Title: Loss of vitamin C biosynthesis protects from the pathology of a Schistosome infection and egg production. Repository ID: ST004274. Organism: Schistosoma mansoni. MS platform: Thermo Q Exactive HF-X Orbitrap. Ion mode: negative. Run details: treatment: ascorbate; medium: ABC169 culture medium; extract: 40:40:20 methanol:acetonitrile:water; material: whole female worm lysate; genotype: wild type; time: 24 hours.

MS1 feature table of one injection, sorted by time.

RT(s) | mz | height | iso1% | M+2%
67 | 409.405 | 2.3e6 | - | -
67 | 641.405 | 2.2e6 | - | -
67 | 298.283 | 2.0e6 | - | -
67 | 70.818 | 1.9e6 | - | -
67 | 395.390 | 1.3e6 | - | -
68 | 285.244 | 2.8e6 | - | -
68 | 323.169 | 2.7e6 | - | -
68 | 435.958 | 2.7e6 | - | -
68 | 275.169 | 2.7e6 | - | -
68 | 417.211 | 2.5e6 | - | -
68 | 225.025 | 2.4e6 | - | -
68 | 300.491 | 2.1e6 | - | -
68 | 327.291 | 2.0e6 | - | -
68 | 421.226 | 1.9e6 | - | -
68 | 313.275 | 1.8e6 | - | -
68 | 237.222 | 1.8e6 | - | -
68 | 461.182 | 1.7e6 | - | -
68 | 327.254 | 1.6e6 | - | -
68 | 341.270 | 1.6e6 | - | -
68 | 309.154 | 1.6e6 | - | -
68 | 407.390 | 1.5e6 | - | -
68 | 327.218 | 1.4e6 | - | -
68 | 77.832 | 1.4e6 | - | -
68 | 77.855 | 9.6e5 | - | -
69 | 312.299 | 2.7e6 | - | -
69 | 341.306 | 2.6e6 | - | -
69 | 225.008 | 2.1e6 | - | -
69 | 323.259 | 1.9e6 | - | -
69 | 397.226 | 1.8e6 | - | -
69 | 199.174 | 1.8e6 | - | -
69 | 303.200 | 1.7e6 | - | -
69 | 489.277 | 1.6e6 | - | -
69 | 76.970 | 1.6e6 | - | -
69 | 340.330 | 1.5e6 | - | -
69 | 641.419 | 1.5e6 | - | -
69 | 281.212 | 1.4e6 | - | -
69 | 365.237 | 1.3e6 | - | -
69 | 77.889 | 1.2e6 | - | -
69 | 166.023 | 1.1e6 | - | -
70 | 381.232 | 2.6e6 | - | -
70 | 317.251 | 2.4e6 | - | -
70 | 766.540 | 2.3e6 | - | -
70 | 411.323 | 2.2e6 | - | -
70 | 841.580 | 2.2e6 | - | -
70 | 381.374 | 2.1e6 | - | -
70 | 748.529 | 1.7e6 | - | -
70 | 792.555 | 1.7e6 | - | -
70 | 96.960 | 1.4e6 | - | -
70 | 764.525 | 1.3e6 | - | -
70 | 293.213 | 1.1e6 | - | -
71 | 294.179 | 2.5e6 | - | -
71 | 295.264 | 2.5e6 | - | -
71 | 379.134 | 2.2e6 | - | -
71 | 265.181 | 2.2e6 | - | -
71 | 324.299 | 1.4e6 | - | -
71 | 194.082 | 1.2e6 | - | -
71 | 325.076 | 1.2e6 | - | -
72 | 909.550 | 2.4e6 | - | -
72 | 267.161 | 2.0e6 | - | -
72 | 250.153 | 1.7e6 | - | -
72 | 235.134 | 1.3e6 | - | -
73 | 365.343 | 2.4e6 | - | -
73 | 283.155 | 2.3e6 | - | -
73 | 166.040 | 2.1e6 | - | -
73 | 367.065 | 1.9e6 | - | -
73 | 863.565 | 1.9e6 | - | -
73 | 335.223 | 1.7e6 | - | -
73 | 421.281 | 1.7e6 | - | -
73 | 205.124 | 1.6e6 | - | -
73 | 111.045 | 1.5e6 | - | -
73 | 207.166 | 1.3e6 | - | -
73 | 301.239 | 1.2e6 | - | -
74 | 181.160 | 2.8e6 | - | -
74 | 390.240 | 2.8e6 | - | -
74 | 237.150 | 2.4e6 | - | -
74 | 883.534 | 2.4e6 | 67 | -
74 | 257.176 | 2.0e6 | - | -
74 | 87.009 | 2.0e6 | - | -
74 | 299.187 | 1.9e6 | - | -
74 | 250.145 | 1.7e6 | - | -
74 | 287.187 | 1.7e6 | - | -
74 | 355.286 | 1.7e6 | - | -
74 | 193.087 | 1.6e6 | - | -
74 | 195.103 | 1.4e6 | - | -
74 | 417.156 | 1.3e6 | - | -
76 | 273.135 | 2.4e6 | - | -
76 | 259.155 | 2.1e6 | - | -
76 | 219.103 | 2.1e6 | - | -
76 | 225.437 | 2.0e6 | - | -
76 | 285.135 | 1.7e6 | - | -
76 | 285.171 | 1.6e6 | - | -
76 | 301.202 | 1.4e6 | - | -
76 | 231.160 | 1.3e6 | - | -
76 | 205.105 | 1.1e6 | - | -
76 | 822.566 | 9.6e5 | - | -
77 | 183.103 | 2.6e6 | - | -
77 | 125.097 | 2.4e6 | - | -
77 | 229.108 | 2.1e6 | - | -
77 | 97.066 | 2.0e6 | - | -
77 | 129.091 | 1.9e6 | - | -
